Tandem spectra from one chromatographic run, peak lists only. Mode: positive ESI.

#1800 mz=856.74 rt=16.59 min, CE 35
- strong (> 15 %): 551.57 / 573.57 / 577.64 / 599.62 / 600.65
- weak (≤ 15 %): 552.59 / 574.60 / 575.59 / 578.59 / 601.56

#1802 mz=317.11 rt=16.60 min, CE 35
- strong (> 15 %): 106.01 / 257.18 / 259.15 / 271.20 / 275.14 / 285.20 / 298.36 / 299.33
- weak (≤ 15 %): 227.10 / 249.11

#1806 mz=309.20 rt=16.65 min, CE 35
- strong (> 15 %): 110.91 / 172.90 / 221.13 / 241.02 / 249.19 / 263.26 / 267.26 / 277.21 / 290.40 / 291.26

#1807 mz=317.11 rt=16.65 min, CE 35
- strong (> 15 %): 105.89 / 249.17 / 256.45 / 257.23 / 259.11 / 271.11 / 275.15 / 285.25 / 298.34 / 299.24

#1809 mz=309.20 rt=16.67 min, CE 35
- strong (> 15 %): 110.84 / 172.96 / 221.16 / 240.98 / 249.08 / 263.17 / 267.18 / 277.18 / 291.17
- weak (≤ 15 %): 290.19

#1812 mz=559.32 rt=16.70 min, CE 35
- strong (> 15 %): 281.17 / 301.15 / 423.02 / 490.92
- weak (≤ 15 %): 487.59 / 499.59 / 503.74 / 513.57 / 527.49 / 541.51

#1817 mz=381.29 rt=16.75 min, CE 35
- strong (> 15 %): 245.03 / 313.05 / 321.27 / 323.30 / 339.23 / 345.39 / 348.30 / 349.36 / 362.47 / 363.34

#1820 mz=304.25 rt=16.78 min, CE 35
- strong (> 15 %): 212.18 / 243.16 / 245.22 / 246.27 / 247.08 / 257.17 / 261.19 / 271.21 / 273.02 / 286.94

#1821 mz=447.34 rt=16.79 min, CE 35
- strong (> 15 %): 311.10 / 375.48 / 378.93 / 387.28 / 415.39 / 429.34 / 430.20
- weak (≤ 15 %): 179.05 / 361.35 / 417.45

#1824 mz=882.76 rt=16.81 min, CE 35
- strong (> 15 %): 577.62 / 599.62 / 600.66 / 603.68 / 625.62 / 626.65
- weak (≤ 15 %): 578.66 / 601.62 / 604.72 / 627.75

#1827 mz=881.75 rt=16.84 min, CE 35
- strong (> 15 %): 577.63 / 599.61 / 600.62 / 603.60 / 625.58 / 626.68
- weak (≤ 15 %): 578.65 / 604.64

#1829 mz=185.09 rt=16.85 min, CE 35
- strong (> 15 %): 142.81
- weak (≤ 15 %): 100.83 / 128.87 / 152.97 / 160.91 / 167.03

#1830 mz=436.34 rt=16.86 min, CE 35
- strong (> 15 %): 157.00 / 375.28 / 377.41 / 403.30 / 404.38 / 405.32 / 417.42
- weak (≤ 15 %): 301.02 / 367.22 / 391.34

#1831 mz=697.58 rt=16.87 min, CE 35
- strong (> 15 %): 329.25 / 415.47 / 429.44
- weak (≤ 15 %): 326.49 / 327.52 / 330.29 / 369.40 / 401.42 / 430.43 / 629.05

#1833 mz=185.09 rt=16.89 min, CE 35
- strong (> 15 %): 142.80
- weak (≤ 15 %): 100.90 / 129.03 / 153.04 / 160.88 / 166.92

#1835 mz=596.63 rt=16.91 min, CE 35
- strong (> 15 %): 492.67 / 494.65 / 578.69
- weak (≤ 15 %): 282.44 / 493.67 / 495.76 / 510.64 / 523.73 / 577.99 / 579.75

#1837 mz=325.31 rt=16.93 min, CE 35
- strong (> 15 %): 265.19 / 282.65 / 283.26 / 307.17
- weak (≤ 15 %): 247.21 / 256.99 / 266.48 / 279.11 / 289.26 / 293.09

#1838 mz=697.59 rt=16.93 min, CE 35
- strong (> 15 %): 329.26 / 415.39 / 429.41
- weak (≤ 15 %): 326.44 / 330.40 / 369.49 / 416.50 / 430.40 / 561.25 / 639.53

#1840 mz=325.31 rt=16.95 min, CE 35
- strong (> 15 %): 265.12 / 283.12 / 307.30
- weak (≤ 15 %): 247.28 / 257.12 / 267.02 / 279.24 / 289.36 / 293.28 / 306.41

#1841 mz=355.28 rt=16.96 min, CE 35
- strong (> 15 %): 218.91 / 226.92 / 277.21 / 284.84 / 287.07 / 295.19 / 313.19 / 323.27 / 336.70 / 337.43

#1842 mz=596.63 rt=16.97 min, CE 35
- strong (> 15 %): 492.62 / 494.69 / 578.76
- weak (≤ 15 %): 254.33 / 282.28 / 493.68 / 510.71 / 523.73 / 578.15 / 579.80

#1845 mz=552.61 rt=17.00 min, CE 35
- strong (> 15 %): 254.25 / 268.31 / 464.62 / 465.65
- weak (≤ 15 %): 226.21 / 240.24 / 255.26 / 282.29 / 482.72 / 534.69

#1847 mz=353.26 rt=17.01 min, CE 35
- strong (> 15 %): 216.96 / 226.88 / 274.98 / 285.09 / 307.36 / 311.18 / 321.25 / 335.27
- weak (≤ 15 %): 293.15 / 334.43

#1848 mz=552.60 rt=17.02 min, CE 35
- strong (> 15 %): 254.25 / 464.65 / 465.66
- weak (≤ 15 %): 226.20 / 240.29 / 255.39 / 268.35 / 282.31 / 482.74 / 534.64

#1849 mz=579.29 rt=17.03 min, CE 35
- strong (> 15 %): 301.19
- weak (≤ 15 %): 491.08 / 492.74 / 511.27 / 518.78 / 519.66 / 546.73 / 547.62 / 560.61 / 561.68

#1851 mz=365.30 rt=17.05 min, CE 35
- strong (> 15 %): 243.16 / 297.01 / 304.60 / 305.35 / 307.38 / 323.32 / 333.33 / 347.36
- weak (≤ 15 %): 319.27 / 346.56

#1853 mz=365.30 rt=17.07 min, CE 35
- strong (> 15 %): 277.29 / 291.19 / 297.03 / 305.16 / 319.23 / 322.58 / 323.28 / 332.39 / 333.31 / 347.40

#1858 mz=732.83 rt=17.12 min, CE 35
- strong (> 15 %): 480.72 / 481.65 / 494.59 / 495.78 / 508.71 / 509.82 / 522.73
- weak (≤ 15 %): 479.62 / 523.82 / 715.97

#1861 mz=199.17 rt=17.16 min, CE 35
- strong (> 15 %): 110.94 / 156.96 / 163.09 / 167.07 / 178.95 / 181.07
- weak (≤ 15 %): 138.74 / 153.00 / 179.94 / 196.92

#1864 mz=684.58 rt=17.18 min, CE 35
- strong (> 15 %): 401.38 / 429.41 / 430.43
- weak (≤ 15 %): 298.29 / 326.35 / 402.38 / 403.38 / 415.39 / 431.45

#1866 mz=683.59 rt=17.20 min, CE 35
- strong (> 15 %): 401.39 / 429.39 / 430.46
- weak (≤ 15 %): 298.28 / 326.33 / 402.32 / 403.41 / 415.43 / 431.37

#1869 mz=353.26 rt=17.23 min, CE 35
- strong (> 15 %): 218.89 / 226.96 / 263.12 / 266.94 / 287.07 / 309.37 / 322.24 / 323.22 / 336.47 / 337.24

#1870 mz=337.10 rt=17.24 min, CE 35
- strong (> 15 %): 158.91 / 200.95 / 263.25 / 269.13 / 276.62 / 291.38 / 295.22 / 305.29 / 318.54 / 319.25

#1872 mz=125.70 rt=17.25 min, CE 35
- strong (> 15 %): 57.02 / 96.79 / 106.89
- weak (≤ 15 %): 80.90 / 82.92 / 95.04 / 98.03 / 104.94 / 108.10 / 125.82

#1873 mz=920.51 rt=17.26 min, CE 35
- strong (> 15 %): 599.68 / 621.62 / 623.68 / 639.67 / 783.00 / 784.01 / 850.88 / 851.89 / 903.17 / 903.94

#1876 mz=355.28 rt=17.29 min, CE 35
- strong (> 15 %): 218.92 / 226.94 / 286.93 / 313.07 / 323.30 / 336.53 / 337.40
- weak (≤ 15 %): 263.17 / 311.48 / 322.29

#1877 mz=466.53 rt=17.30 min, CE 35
- strong (> 15 %): 242.32 / 270.39 / 398.86 / 405.47 / 407.46 / 421.27 / 433.38 / 434.46 / 435.40 / 447.36

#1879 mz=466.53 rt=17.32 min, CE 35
- strong (> 15 %): 242.26 / 270.42 / 330.95 / 398.44 / 399.17 / 407.44 / 433.36 / 434.34 / 435.41 / 447.42

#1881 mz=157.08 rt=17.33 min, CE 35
- strong (> 15 %): 101.98 / 114.92 / 127.94 / 139.05
- weak (≤ 15 %): 96.97 / 110.99 / 120.99 / 124.95 / 129.00 / 137.94

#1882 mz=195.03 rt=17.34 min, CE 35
- strong (> 15 %): 116.75 / 134.68
- weak (≤ 15 %): 117.96 / 152.91 / 158.90 / 163.04 / 166.95 / 177.03

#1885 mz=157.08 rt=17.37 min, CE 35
- strong (> 15 %): 101.98 / 114.90 / 128.00 / 138.99
- weak (≤ 15 %): 96.96 / 110.98 / 120.90 / 124.90 / 128.91 / 157.06

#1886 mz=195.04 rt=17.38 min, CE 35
- strong (> 15 %): 116.79 / 134.68
- weak (≤ 15 %): 117.88 / 152.83 / 158.92 / 162.99 / 167.06 / 176.85 / 195.09

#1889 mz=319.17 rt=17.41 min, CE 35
- strong (> 15 %): 250.81 / 259.17 / 261.12 / 272.81 / 275.02 / 287.16 / 301.26
- weak (≤ 15 %): 277.08 / 288.19 / 300.35

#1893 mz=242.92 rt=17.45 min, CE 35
- strong (> 15 %): 90.85 / 106.76 / 174.91 / 200.79
- weak (≤ 15 %): 107.86 / 175.92 / 182.91 / 211.06 / 225.16 / 229.02

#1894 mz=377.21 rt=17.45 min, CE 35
- strong (> 15 %): 226.97 / 309.12 / 316.32 / 317.31 / 319.18 / 333.32 / 345.34 / 359.28
- weak (≤ 15 %): 335.42 / 346.25

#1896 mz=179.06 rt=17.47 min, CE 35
- strong (> 15 %): 118.95 / 160.98 / 179.10
- weak (≤ 15 %): 119.98 / 132.15 / 134.97 / 136.94 / 146.91 / 151.09 / 160.07

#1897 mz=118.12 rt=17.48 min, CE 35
- strong (> 15 %): 99.91 / 117.97
- weak (≤ 15 %): 71.94 / 73.87 / 100.89

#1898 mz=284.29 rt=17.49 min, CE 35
- strong (> 15 %): 148.94 / 216.94 / 222.98 / 265.13 / 266.28 / 267.26
- weak (≤ 15 %): 158.92 / 243.09 / 251.24 / 253.20

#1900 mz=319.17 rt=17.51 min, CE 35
- strong (> 15 %): 250.93 / 273.02 / 276.80 / 287.16 / 301.23
- weak (≤ 15 %): 259.12 / 261.12 / 275.19 / 286.52 / 300.39

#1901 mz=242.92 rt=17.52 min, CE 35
- strong (> 15 %): 174.81 / 200.86
- weak (≤ 15 %): 90.85 / 106.79 / 107.85 / 175.87 / 182.89 / 211.06 / 225.06 / 228.89

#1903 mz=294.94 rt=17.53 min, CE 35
- strong (> 15 %): 226.87

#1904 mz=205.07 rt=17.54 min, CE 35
- strong (> 15 %): 144.85 / 162.70
- weak (≤ 15 %): 90.86 / 148.96

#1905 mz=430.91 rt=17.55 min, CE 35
- strong (> 15 %): 226.87 / 362.84
- weak (≤ 15 %): 294.92 / 326.38

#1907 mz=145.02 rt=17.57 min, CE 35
- strong (> 15 %): 84.74
- weak (≤ 15 %): 61.85 / 126.99

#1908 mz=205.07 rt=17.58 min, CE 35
- strong (> 15 %): 144.85 / 162.90
- weak (≤ 15 %): 90.83 / 162.18

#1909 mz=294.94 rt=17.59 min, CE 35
- strong (> 15 %): 226.88

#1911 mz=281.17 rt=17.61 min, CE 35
- strong (> 15 %): 144.86 / 148.90 / 149.94 / 204.92 / 205.82 / 213.00 / 221.08 / 225.17 / 238.87 / 263.26

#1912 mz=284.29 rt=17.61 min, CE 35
- strong (> 15 %): 148.94 / 216.81 / 222.98 / 252.94 / 265.26 / 266.29 / 267.27
- weak (≤ 15 %): 158.89 / 186.98 / 247.15

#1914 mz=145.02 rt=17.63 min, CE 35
- strong (> 15 %): 84.72
- weak (≤ 15 %): 127.01

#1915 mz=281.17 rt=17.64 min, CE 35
- strong (> 15 %): 148.94 / 149.91 / 204.93 / 205.93 / 212.92 / 220.98 / 225.10 / 238.83 / 249.08 / 263.24

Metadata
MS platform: Thermo LTQ XL
Run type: pooled QC
Run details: material: Blood (plasma); chromatography: Reversed phase; Agilent Pursuit 5 C18 (150 x 2.1mm, 5um)
Project: Development of Novel Pancreatic Cancer Diagnostic Biomarkers via Lipidomic Profiling - Untargeted metabolomics in mice plasma
